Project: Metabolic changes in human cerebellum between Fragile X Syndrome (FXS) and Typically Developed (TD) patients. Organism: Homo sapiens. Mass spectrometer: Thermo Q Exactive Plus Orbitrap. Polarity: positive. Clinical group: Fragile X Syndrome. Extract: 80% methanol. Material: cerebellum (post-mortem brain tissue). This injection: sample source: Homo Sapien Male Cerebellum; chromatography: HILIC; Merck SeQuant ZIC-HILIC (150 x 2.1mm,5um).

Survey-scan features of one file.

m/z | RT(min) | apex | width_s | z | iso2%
126.128 | 9.09 | 2.2e4 | 16 | - | -
199.011 | 9.09 | 1.7e4 | 13 | - | -
531.407 | 9.12 | 2.5e4 | 25 | - | -
428.036 | 9.12 | 2.4e4 | 10 | - | -
256.175 | 9.12 | 1.8e4 | 25 | - | -
275.053 | 9.14 | 7.9e4 | 12 | - | -
126.103 | 9.14 | 3.5e4 | 194 | - | -
536.165 | 9.14 | 2.3e4 | 15 | - | -
139.942 | 9.14 | 1.7e4 | 10 | - | -
284.053 | 9.17 | 5.4e4 | 13 | - | -
302.064 | 9.17 | 3.3e4 | 10 | - | -
285.181 | 9.17 | 2.6e4 | 45 | - | -
324.045 | 9.17 | 2.5e4 | 6 | - | -
188.092 | 9.17 | 2.4e4 | 28 | - | -
230.175 | 9.17 | 2.4e4 | 40 | - | -
83.050 | 9.17 | 2.3e4 | 19 | - | -
212.033 | 9.17 | 1.8e4 | 32 | - | -
81.070 | 9.17 | 1.7e4 | 18 | - | -
197.165 | 9.17 | 1.6e4 | 15 | - | -
489.115 | 9.19 | 1.3e5 | 10 | - | -
88.078 | 9.19 | 9.7e4 | 10 | - | -
249.108 | 9.19 | 7.3e4 | 15 | - | -
119.090 | 9.19 | 2.7e4 | 31 | - | -
155.920 | 9.19 | 2.6e4 | 26 | - | -
160.116 | 9.19 | 2.5e4 | 40 | - | -
182.190 | 9.19 | 1.9e4 | 16 | - | -
226.180 | 9.19 | 1.8e4 | 25 | - | -
253.216 | 9.19 | 1.6e4 | 7 | - | -
276.119 | 9.21 | 1.3e5 | 10 | - | -
136.912 | 9.21 | 3.3e4 | 32 | - | -
215.103 | 9.21 | 3.3e4 | 12 | - | -
212.165 | 9.21 | 2.8e4 | 31 | - | -
142.098 | 9.21 | 2.7e4 | 18 | - | -
139.087 | 9.21 | 2.5e4 | 19 | - | -
285.200 | 9.21 | 2.3e4 | 38 | - | -
156.150 | 9.21 | 1.8e4 | 16 | - | -
157.984 | 9.21 | 1.7e4 | 13 | - | -
222.962 | 9.24 | 7.5e4 | 38 | - | -
388.181 | 9.24 | 4.0e4 | 73 | - | -
184.889 | 9.24 | 3.3e4 | 34 | - | -
82.014 | 9.24 | 2.7e4 | 45 | - | -
263.053 | 9.24 | 2.6e4 | 7 | - | -
133.101 | 9.24 | 2.5e4 | 88 | - | -
176.092 | 9.24 | 2.5e4 | 23 | - | -
308.007 | 9.24 | 2.5e4 | 26 | - | -
115.095 | 9.24 | 1.9e4 | 22 | - | -
151.087 | 9.24 | 1.7e4 | 15 | - | -
137.946 | 9.26 | 4.9e4 | 37 | - | -
175.083 | 9.26 | 4.7e4 | 9 | - | -
147.065 | 9.26 | 2.2e4 | 20 | - | -
180.138 | 9.26 | 2.0e4 | 29 | - | -
254.898 | 9.29 | 2.4e4 | 10 | - | -
255.195 | 9.29 | 2.4e4 | 23 | - | -
298.101 | 9.29 | 2.0e4 | 12 | - | -
174.149 | 9.29 | 1.8e4 | 12 | - | -
200.863 | 9.31 | 2.9e4 | 37 | - | -
152.107 | 9.31 | 2.3e4 | 31 | - | -
156.158 | 9.31 | 2.3e4 | 22 | - | -
368.425 | 9.31 | 2.2e4 | 19 | - | -
114.105 | 9.31 | 2.1e4 | 10 | - | -
209.154 | 9.31 | 2.0e4 | 25 | - | -
159.149 | 9.34 | 6.5e4 | 51 | - | -
680.479 | 9.34 | 3.2e4 | 70 | - | -
309.041 | 9.34 | 2.9e4 | 42 | - | -
185.128 | 9.34 | 2.4e4 | 9 | - | -
663.453 | 9.34 | 2.3e4 | 25 | - | -
578.287 | 9.34 | 2.3e4 | 12 | 3 | -
156.954 | 9.34 | 1.9e4 | 13 | - | -
260.053 | 9.36 | 4.3e4 | 12 | - | -
220.894 | 9.36 | 3.3e4 | 23 | - | -
78.956 | 9.36 | 3.2e4 | 82 | - | -
141.051 | 9.36 | 2.7e4 | 31 | - | -
709.516 | 9.36 | 2.4e4 | 15 | - | -
488.358 | 9.36 | 2.3e4 | 16 | - | -
217.993 | 9.36 | 2.1e4 | 9 | - | -
138.091 | 9.36 | 1.8e4 | 12 | - | -
232.906 | 9.36 | 1.7e4 | 7 | - | -
248.931 | 9.39 | 5.4e4 | 37 | - | -
262.103 | 9.39 | 4.3e4 | 22 | - | -
134.081 | 9.39 | 4.3e4 | 31 | - | -
154.923 | 9.39 | 4.0e4 | 35 | - | -
180.902 | 9.39 | 3.4e4 | 29 | - | -
226.994 | 9.39 | 2.6e4 | 32 | - | -
216.123 | 9.39 | 2.6e4 | 42 | - | -
196.876 | 9.39 | 2.6e4 | 23 | - | -
230.911 | 9.39 | 2.6e4 | 29 | - | -
93.041 | 9.39 | 2.2e4 | 29 | - | -
195.138 | 9.39 | 2.0e4 | 23 | - | -
224.881 | 9.39 | 1.7e4 | 9 | - | -
181.060 | 9.39 | 1.6e4 | 9 | - | -
255.064 | 9.41 | 3.8e4 | 10 | - | -
154.913 | 9.41 | 3.4e4 | 64 | - | -
300.906 | 9.41 | 3.2e4 | 50 | - | -
214.981 | 9.41 | 2.9e4 | 35 | - | -
166.065 | 9.41 | 2.6e4 | 42 | - | -
199.133 | 9.41 | 2.1e4 | 18 | - | -
247.897 | 9.41 | 2.1e4 | 6 | - | -
149.096 | 9.41 | 1.8e4 | 16 | - | -
224.958 | 9.43 | 3.8e4 | 38 | - | -
150.991 | 9.43 | 3.5e4 | 204 | - | -
